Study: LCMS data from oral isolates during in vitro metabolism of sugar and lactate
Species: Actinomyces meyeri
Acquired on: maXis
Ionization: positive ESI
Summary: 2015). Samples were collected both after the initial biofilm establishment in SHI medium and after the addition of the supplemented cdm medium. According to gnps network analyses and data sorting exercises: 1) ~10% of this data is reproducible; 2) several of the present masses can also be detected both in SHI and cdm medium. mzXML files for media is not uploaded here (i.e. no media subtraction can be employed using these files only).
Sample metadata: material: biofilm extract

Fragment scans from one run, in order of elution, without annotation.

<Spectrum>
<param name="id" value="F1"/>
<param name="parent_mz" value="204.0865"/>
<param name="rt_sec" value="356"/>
<masses>101.9516 103.0140 114.9604 127.9714 128.9797 129.0769 130.9992 136.9303 142.9785 145.0722 145.1138 147.1105 154.0779 157.0890 160.9538 160.9968 162.9471 163.9393 164.0489 173.0814 174.0174 174.0936 175.0560 179.9826 188.1416 197.0427 202.2144 204.0847</masses>
<heights>17 10 12 7 7 8 8 10 10 12 9 9 9 12 8 7 10 9 11 14 8 9 10 8 8 8 100 17</heights>
</Spectrum>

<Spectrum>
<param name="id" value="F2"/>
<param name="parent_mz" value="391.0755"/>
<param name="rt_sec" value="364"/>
<masses>120.0122 122.0088 138.9827 149.0212 166.9857 229.9838 257.0725 267.0904 269.0749 276.9834 279.1572 305.1047 307.0057 307.0999 344.0840 347.1771 349.0023 349.1267 368.0016 373.9677 376.0203 382.2320 388.0162 391.0775</masses>
<heights>55 48 44 92 100 44 51 47 43 48 56 47 45 45 56 55 53 43 51 48 43 52 52 81</heights>
</Spectrum>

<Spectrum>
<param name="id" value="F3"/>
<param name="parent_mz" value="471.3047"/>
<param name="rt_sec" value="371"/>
<masses>102.0528 102.0907 131.1633 133.0871 149.0942 177.1265 184.1719 214.9686 221.0719 236.9627 251.0408 262.1245 282.9943 298.0201 302.1952 313.2125 315.1598 317.9819 326.6786 329.6927 337.0874 357.1977 365.0717 373.0009 387.9889 405.9783 468.7694 471.3065</masses>
<heights>10 13 8 8 8 8 18 9 8 10 8 8 8 8 9 9 10 13 11 8 10 8 8 9 10 10 8 100</heights>
</Spectrum>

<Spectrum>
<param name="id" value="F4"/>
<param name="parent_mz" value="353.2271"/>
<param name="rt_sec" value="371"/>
<masses>134.0693 138.9428 141.0361 175.0402 177.0179 186.1135 190.0876 192.0959 197.1118 202.0836 202.8567 207.0162 213.0906 216.0467 237.0914 241.1228 242.9340 267.1557 275.1549 291.1646 297.9789 299.1962 303.1404 309.1366 310.1417 312.1779 351.1526 353.2283</masses>
<heights>9 9 11 12 10 10 9 8 9 16 9 9 10 9 9 13 9 9 9 9 11 11 11 10 10 12 10 100</heights>
</Spectrum>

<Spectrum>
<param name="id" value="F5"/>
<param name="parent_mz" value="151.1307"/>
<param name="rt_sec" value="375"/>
<masses>87.0215 95.0694 96.0246 100.0442 105.0316 107.0737 116.9685 118.0710 120.0547 120.0797 121.0851 122.1012 124.0086 128.0209 129.0611 132.0005 132.0880 134.0956 135.1041 136.1087 138.0219 147.0227 147.1057 151.1304</masses>
<heights>5 7 6 5 5 6 6 6 7 24 3 5 5 5 6 14 6 36 100 15 26 10 4 36</heights>
</Spectrum>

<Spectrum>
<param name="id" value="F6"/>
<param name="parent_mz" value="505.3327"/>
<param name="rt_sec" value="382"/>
<masses>102.0699 117.0589 124.0844 133.0810 136.9652 142.0187 144.0752 155.0999 161.0650 180.9451 190.1342 199.1238 214.0475 221.1329 231.0898 293.1037 296.0854 334.9532 343.0585 386.1055 437.2839 441.0918 445.1723 448.4663 472.1449 476.9703 503.3070 505.3300</masses>
<heights>14 14 13 13 12 11 13 13 13 14 17 24 12 23 12 13 13 11 12 12 12 12 11 12 11 12 13 100</heights>
</Spectrum>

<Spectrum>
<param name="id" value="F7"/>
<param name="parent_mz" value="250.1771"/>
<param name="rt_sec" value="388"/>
<masses>118.0648 118.9614 122.0308 128.9835 157.1015 162.9420 164.9474 165.0650 168.9589 176.0368 179.1452 180.0627 191.0161 194.0010 202.1005 202.9501 204.9510 205.0679 206.9503 207.9679 208.0511 210.0481 213.1603 214.0416 218.9434 224.1003 229.0431 250.1775</masses>
<heights>15 14 15 17 10 17 11 10 12 10 11 12 9 11 9 9 11 9 12 13 11 10 10 11 15 10 10 100</heights>
</Spectrum>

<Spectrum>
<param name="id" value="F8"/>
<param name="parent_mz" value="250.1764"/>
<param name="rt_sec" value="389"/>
<masses>120.0841 139.0014 145.0947 146.1057 153.0051 156.9792 158.0708 163.9597 166.9368 172.0774 173.0919 179.0972 184.9505 189.1694 191.0876 193.1289 194.0648 202.0722 206.0980 208.1631 209.0427 219.1113 228.9648 228.9980 235.1768 246.9206 246.9707 250.1775</masses>
<heights>11 17 13 14 12 13 12 17 15 14 15 11 15 13 13 12 16 10 10 12 11 13 10 12 14 13 11 100</heights>
</Spectrum>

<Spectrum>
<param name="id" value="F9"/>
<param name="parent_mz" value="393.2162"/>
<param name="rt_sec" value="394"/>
<masses>129.0679 137.0235 139.0179 146.0744 149.0254 166.9909 175.0718 184.9884 211.9735 231.0021 234.9206 234.9816 249.0832 266.0117 287.9473 296.9421 304.1495 318.0848 330.0938 333.1215 337.9977 339.0005 345.0630 350.1091 351.0019 358.0067 382.0258 391.2048</masses>
<heights>85 83 96 76 90 74 72 73 77 72 80 74 80 79 96 76 74 78 74 74 76 90 95 76 83 83 95 100</heights>
</Spectrum>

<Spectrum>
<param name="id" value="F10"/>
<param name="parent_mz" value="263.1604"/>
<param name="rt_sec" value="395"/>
<masses>131.0903 133.0963 135.0921 136.9885 145.0635 158.9503 160.9488 180.8862 180.9418 194.1508 203.1033 205.1335 209.1147 214.2076 218.1609 221.1073 222.1532 224.1123 225.1623 230.1198 232.1317 232.8479 243.1729 245.1550 250.1482 261.1072 261.1401 263.1608</masses>
<heights>9 6 7 10 9 7 7 6 7 6 8 6 7 8 7 9 7 11 8 7 6 7 6 7 6 10 20 100</heights>
</Spectrum>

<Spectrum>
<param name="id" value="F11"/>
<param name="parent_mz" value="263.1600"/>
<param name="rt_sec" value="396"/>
<masses>119.0494 125.0969 130.9991 131.0720 136.9292 180.9450 193.0044 195.0558 196.1720 201.0409 203.0380 204.1455 208.1688 209.1520 210.1029 211.9764 222.1442 223.1004 225.0905 232.2135 235.1280 236.0627 236.1300 245.1475 251.0718 261.1006 261.1262 263.1601</masses>
<heights>7 7 13 7 8 8 10 7 7 8 8 9 7 7 9 8 6 7 8 10 7 9 7 8 8 7 7 100</heights>
</Spectrum>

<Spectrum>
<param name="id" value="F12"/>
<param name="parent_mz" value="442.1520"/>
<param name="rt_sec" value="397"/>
<masses>105.0683 121.0632 123.1148 163.0334 173.0945 187.1520 203.0437 222.0049 229.0551 231.0474 253.1356 264.0870 270.0878 281.1891 308.0527 317.0385 349.9414 366.0000 367.1126 375.0483 394.0136 394.1005 394.4759 400.1486 414.1227 418.9888 439.1544 442.1527</masses>
<heights>22 25 28 30 22 33 23 23 23 28 23 31 28 23 27 23 24 29 24 32 24 27 25 26 22 23 27 100</heights>
</Spectrum>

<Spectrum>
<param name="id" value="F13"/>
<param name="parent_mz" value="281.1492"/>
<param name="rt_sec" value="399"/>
<masses>97.0657 101.9482 109.0965 121.1026 124.1239 133.0986 150.0214 164.1177 167.9923 168.9965 169.9926 172.0879 179.0689 179.1452 179.1745 184.9856 185.9885 203.1742 209.0456 213.0063 219.0995 223.0410 224.0221 225.0219 264.0557 266.1025 279.0873 281.1496</masses>
<heights>10 8 6 6 6 6 6 6 13 6 6 6 6 6 7 7 8 6 8 7 7 6 16 6 23 7 6 100</heights>
</Spectrum>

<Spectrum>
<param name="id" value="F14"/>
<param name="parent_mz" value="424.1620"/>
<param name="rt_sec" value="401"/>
<masses>127.0702 143.0784 147.0091 169.0857 182.0493 184.0476 186.0510 194.0503 194.9447 196.0466 216.9514 219.8337 249.1146 250.1121 295.1922 302.0878 304.1113 326.8475 329.2446 331.2410 335.8497 341.2362 356.0977 385.0854 395.1759 399.2773 421.2242 424.1606</masses>
<heights>13 10 9 15 100 11 10 55 10 10 10 11 15 36 11 11 10 13 10 10 10 11 12 10 11 10 11 72</heights>
</Spectrum>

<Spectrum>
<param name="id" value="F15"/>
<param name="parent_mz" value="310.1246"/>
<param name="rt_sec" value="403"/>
<masses>113.0670 123.1176 136.0467 141.0178 155.1023 157.0890 175.1112 177.0443 177.1635 183.9747 195.0975 196.0549 207.1536 213.0527 240.9990 249.9288 256.0635 263.1275 265.9013 270.9225 273.1208 276.2264 281.1992 286.1331 290.1465 293.2123 308.1714 310.1236</masses>
<heights>13 14 11 32 11 12 11 14 11 14 12 11 12 15 12 14 11 65 11 11 13 21 11 16 11 12 14 100</heights>
</Spectrum>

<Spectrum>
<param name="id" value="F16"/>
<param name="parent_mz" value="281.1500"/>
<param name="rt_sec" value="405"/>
<masses>98.9801 102.9514 107.0523 123.0508 123.0884 127.0029 134.9949 137.0654 155.0825 165.9714 167.0114 170.0523 171.0398 172.9531 197.1322 200.8688 201.0472 202.0498 208.1258 211.1774 221.0688 235.1494 238.1528 246.9738 255.0868 263.1597 279.1585 281.1489</masses>
<heights>10 9 9 9 9 9 11 11 10 11 9 10 28 9 9 10 9 10 10 10 10 10 9 11 9 9 15 100</heights>
</Spectrum>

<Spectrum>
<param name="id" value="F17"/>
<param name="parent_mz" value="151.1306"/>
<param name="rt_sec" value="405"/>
<masses>91.0513 105.0724 106.0642 107.0514 107.0698 107.0884 111.0068 119.0743 120.0813 121.0851 122.0660 128.0209 132.0026 132.0765 134.0094 134.0954 135.1034 135.1453 136.1070 137.1097 137.1348 146.9923 148.1164 151.1297</masses>
<heights>2 3 3 2 2 3 2 3 14 3 2 3 2 3 2 25 100 2 21 3 3 3 2 20</heights>
</Spectrum>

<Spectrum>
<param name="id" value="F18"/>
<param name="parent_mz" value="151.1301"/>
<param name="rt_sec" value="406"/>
<masses>93.0716 105.0317 106.0683 107.0730 107.0874 117.0719 119.0720 120.0802 121.0835 122.0946 128.0164 133.0068 134.0958 135.1040 136.1087 139.0977 149.1258 151.1315</masses>
<heights>2 2 2 3 3 2 2 14 2 2 2 2 28 100 17 2 2 18</heights>
</Spectrum>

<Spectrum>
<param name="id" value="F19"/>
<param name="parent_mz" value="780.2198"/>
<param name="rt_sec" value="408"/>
<masses>157.0856 159.0432 168.1038 185.1401 300.1436 359.2091 392.0292 411.0627 454.0766 508.9578 534.2136 534.9913 543.1746 564.9805 566.4764 574.5098 585.1677 606.8118 611.7439 663.4641 676.1943 684.0026 701.2025 722.2396 748.1985 749.1896 763.2657 780.2212</masses>
<heights>11 12 13 15 10 10 10 11 13 10 11 13 13 13 13 12 14 12 12 11 12 12 10 15 11 13 11 100</heights>
</Spectrum>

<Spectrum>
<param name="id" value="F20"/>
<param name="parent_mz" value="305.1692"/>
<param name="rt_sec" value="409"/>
<masses>123.9931 133.1055 161.0625 165.9817 182.0981 190.0464 191.1317 198.9414 201.1679 212.1474 213.1254 222.8984 224.9533 233.0909 242.1343 257.2113 258.0834 259.2068 261.1779 267.2108 275.0690 278.2137 282.0242 285.1477 287.1643 295.2470 303.1486 305.1700</masses>
<heights>11 11 12 16 19 11 13 15 13 13 15 12 17 13 15 12 12 14 14 16 15 12 16 15 13 16 28 100</heights>
</Spectrum>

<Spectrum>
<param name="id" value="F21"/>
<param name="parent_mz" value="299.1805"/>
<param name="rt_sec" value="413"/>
<masses>101.0581 109.1090 110.1070 127.0994 147.1179 164.9066 167.0038 173.1313 173.9913 186.0755 194.9531 195.9632 196.9562 199.1063 199.1408 205.0281 237.1037 239.1398 240.2305 252.9427 257.2431 260.8501 265.1653 280.1525 295.9897 296.9903 297.1241 299.1833</masses>
<heights>8 8 8 8 9 8 8 7 9 8 8 8 6 8 7 8 8 7 8 7 12 7 7 8 7 9 8 100</heights>
</Spectrum>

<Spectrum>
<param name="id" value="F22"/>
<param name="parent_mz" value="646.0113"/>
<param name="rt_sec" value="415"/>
<masses>142.0686 146.0961 202.0865 273.1186 284.1607 315.0433 327.1681 328.1335 333.1405 337.1971 339.1881 403.9639 405.1007 447.2154 454.8913 479.7650 492.5252 509.1645 540.4648 561.9620 581.2700 602.0170 622.0205 630.8570 643.1178 644.0101 644.1832 646.0206</masses>
<heights>5 4 5 3 4 5 4 3 4 3 4 3 3 3 4 4 4 4 3 3 4 3 4 4 3 100 4 11</heights>
</Spectrum>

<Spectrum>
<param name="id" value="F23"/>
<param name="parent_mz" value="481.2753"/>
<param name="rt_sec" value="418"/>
<masses>182.1035 207.1080 231.0748 245.1540 249.1987 269.1469 272.9312 282.0779 289.1983 292.1972 293.1985 325.1768 338.0200 340.0391 350.0945 354.9708 365.7148 390.1476 402.1260 412.2218 416.8369 421.2368 422.4099 437.2100 441.2969 448.4666 453.1654 481.2771</masses>
<heights>8 11 8 8 7 9 8 8 9 25 9 10 11 7 7 8 9 8 7 8 10 18 8 9 13 8 8 100</heights>
</Spectrum>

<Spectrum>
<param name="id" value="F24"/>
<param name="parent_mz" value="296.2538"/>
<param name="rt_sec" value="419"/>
<masses>148.1238 167.9932 173.0999 174.0254 179.1214 186.0484 187.1141 187.1631 190.9530 196.0551 208.1719 211.9158 231.0628 232.9331 233.0273 238.1438 239.1214 252.0447 254.0582 255.2300 257.2437 269.0686 272.1165 275.2508 276.1100 281.2495 282.0499 296.2555</masses>
<heights>6 7 6 6 6 6 7 7 6 6 7 6 6 5 6 6 5 6 13 6 8 6 5 6 8 6 10 100</heights>
</Spectrum>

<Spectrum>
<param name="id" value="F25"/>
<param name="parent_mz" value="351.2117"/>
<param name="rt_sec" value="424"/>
<masses>125.0480 147.0647 147.1154 153.0495 155.0850 172.0775 190.9970 199.9955 212.1707 237.0853 252.0320 265.1329 269.1828 289.1035 291.1628 293.1785 299.9886 306.2148 308.9163 312.0092 314.1255 317.1131 317.9572 326.9557 331.2199 349.1536 349.2003 351.2115</masses>
<heights>10 11 11 11 11 11 12 14 12 12 12 12 10 11 17 12 12 11 11 11 10 11 11 10 11 10 25 100</heights>
</Spectrum>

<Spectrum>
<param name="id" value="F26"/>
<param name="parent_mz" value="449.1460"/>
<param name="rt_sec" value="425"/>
<masses>128.0570 141.0669 144.0251 147.1202 148.1185 159.0859 163.0125 164.0923 209.0370 230.2466 239.0413 255.8662 257.1603 323.1630 337.0207 337.0655 338.0269 338.1003 355.1320 357.0172 371.2158 380.0796 383.9521 393.0852 393.1570 394.0835 411.1001 449.1478</masses>
<heights>6 6 5 5 10 6 6 6 5 8 7 5 5 7 23 5 5 5 5 6 6 6 7 100 5 25 8 25</heights>
</Spectrum>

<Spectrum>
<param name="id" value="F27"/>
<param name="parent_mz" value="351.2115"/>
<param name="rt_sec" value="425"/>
<masses>101.9463 119.0918 158.9629 159.1185 167.9929 179.9853 198.1478 223.1206 251.0156 254.0454 256.1114 267.1556 274.1358 279.0409 279.7262 285.1982 293.2091 296.9354 309.1541 313.0294 319.9867 323.0413 331.0492 333.0873 334.1779 334.2106 349.2017 351.2112</masses>
<heights>11 12 10 10 9 11 9 14 9 9 9 10 11 14 12 10 9 10 11 11 12 11 11 9 11 9 39 100</heights>
</Spectrum>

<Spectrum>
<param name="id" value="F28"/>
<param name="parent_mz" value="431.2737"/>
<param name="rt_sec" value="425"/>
<masses>161.0271 193.9956 197.9209 221.9101 224.1243 237.0883 240.1626 257.2082 264.1098 300.1713 303.1751 312.0337 335.1172 346.1175 355.1207 355.2632 357.1300 366.9222 367.1738 388.9303 395.0060 402.1179 410.1451 410.2400 411.1313 414.1391 420.1427 431.2759</masses>
<heights>17 11 13 15 16 11 14 13 12 11 13 15 16 18 13 11 14 13 14 11 14 15 22 15 14 11 24 100</heights>
</Spectrum>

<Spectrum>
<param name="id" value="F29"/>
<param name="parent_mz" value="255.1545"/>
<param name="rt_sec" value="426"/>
<masses>100.9920 109.1007 112.9930 125.0213 135.1152 144.0968 147.1178 167.0861 170.9671 171.9261 174.9059 174.9955 181.0843 189.0929 193.1206 193.1538 199.0990 203.0608 214.9206 215.1291 230.9598 231.0596 236.2769 237.1471 239.1428 242.9898 252.1709 255.1539</masses>
<heights>9 11 9 10 9 9 9 10 9 11 9 9 8 9 9 9 11 11 11 8 10 9 10 8 10 9 10 100</heights>
</Spectrum>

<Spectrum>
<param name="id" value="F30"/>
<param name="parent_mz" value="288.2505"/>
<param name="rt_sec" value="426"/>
<masses>142.9832 156.0904 158.1009 158.9303 163.1428 163.9776 169.0624 172.1167 172.9610 189.1093 199.0986 203.0551 203.1743 211.1544 214.0300 229.1697 233.1791 242.1870 242.2462 243.2477 244.9264 246.9270 253.1737 260.1273 261.1458 279.0110 286.2475 288.2536</masses>
<heights>7 9 8 9 9 10 7 9 10 7 8 9 7 9 7 9 9 10 28 8 8 8 11 8 8 10 10 100</heights>
</Spectrum>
